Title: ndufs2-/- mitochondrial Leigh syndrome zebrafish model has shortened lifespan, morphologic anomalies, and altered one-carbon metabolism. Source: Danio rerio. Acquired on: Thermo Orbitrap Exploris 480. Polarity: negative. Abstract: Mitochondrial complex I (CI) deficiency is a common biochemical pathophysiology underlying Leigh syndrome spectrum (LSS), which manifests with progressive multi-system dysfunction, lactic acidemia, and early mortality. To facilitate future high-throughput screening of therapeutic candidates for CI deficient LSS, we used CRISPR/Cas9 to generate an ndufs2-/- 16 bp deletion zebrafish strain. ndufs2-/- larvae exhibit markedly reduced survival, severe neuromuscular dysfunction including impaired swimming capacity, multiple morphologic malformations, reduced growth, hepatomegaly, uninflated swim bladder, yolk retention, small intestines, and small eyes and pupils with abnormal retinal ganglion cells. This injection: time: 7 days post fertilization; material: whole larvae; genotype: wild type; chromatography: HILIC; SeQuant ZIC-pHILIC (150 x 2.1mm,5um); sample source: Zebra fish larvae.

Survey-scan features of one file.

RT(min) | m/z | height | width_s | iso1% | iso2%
1.06 | 604.365 | 1.3e6 | 13 | 83 | -
1.06 | 220.084 | 1.3e6 | 13 | - | -
1.06 | 236.097 | 1.2e6 | 17 | - | -
1.06 | 304.159 | 9.6e5 | 13 | - | -
1.06 | 867.541 | 7.0e5 | 26 | - | -
1.06 | 87.009 | 6.9e5 | 47 | - | -
1.06 | 630.380 | 6.2e5 | 11 | 80 | -
1.06 | 328.159 | 5.4e5 | 13 | - | -
1.06 | 239.129 | 5.1e5 | 10 | - | -
1.06 | 500.314 | 5.1e5 | 23 | - | -
1.06 | 608.898 | 5.0e5 | 13 | - | -
1.06 | 869.556 | 4.7e5 | 7 | - | -
1.09 | 819.596 | 1.8e6 | 17 | - | -
1.09 | 342.138 | 1.7e6 | 10 | 18 | -
1.09 | 912.572 | 1.6e6 | 7 | 58 | -
1.09 | 782.499 | 1.6e6 | 23 | 52 | -
1.09 | 895.535 | 1.6e6 | 20 | - | -
1.09 | 446.259 | 1.5e6 | 11 | - | -
1.09 | 98.171 | 1.4e6 | 6 | - | -
1.09 | 616.867 | 1.4e6 | 11 | - | -
1.09 | 511.305 | 1.4e6 | 17 | - | -
1.09 | 98.507 | 1.4e6 | 17 | - | -
1.09 | 899.567 | 1.3e6 | 11 | - | -
1.09 | 897.552 | 8.5e5 | 13 | 73 | -
1.09 | 98.395 | 7.9e5 | 21 | - | -
1.09 | 803.584 | 7.9e5 | 13 | - | -
1.09 | 92.726 | 7.8e5 | 16 | - | -
1.09 | 766.504 | 7.8e5 | 20 | - | -
1.09 | 764.489 | 7.6e5 | 13 | - | -
1.09 | 525.290 | 7.5e5 | 10 | - | -
1.09 | 98.283 | 7.1e5 | 20 | - | -
1.09 | 895.572 | 7.0e5 | 10 | - | -
1.09 | 870.523 | 6.6e5 | 13 | - | -
1.09 | 97.612 | 6.5e5 | 17 | - | -
1.09 | 923.566 | 6.5e5 | 9 | - | -
1.09 | 871.572 | 6.0e5 | 13 | - | -
1.09 | 603.859 | 5.7e5 | 17 | - | -
1.09 | 470.222 | 5.6e5 | 9 | - | -
1.09 | 781.487 | 5.5e5 | 19 | - | -
1.09 | 860.546 | 5.5e5 | 14 | - | -
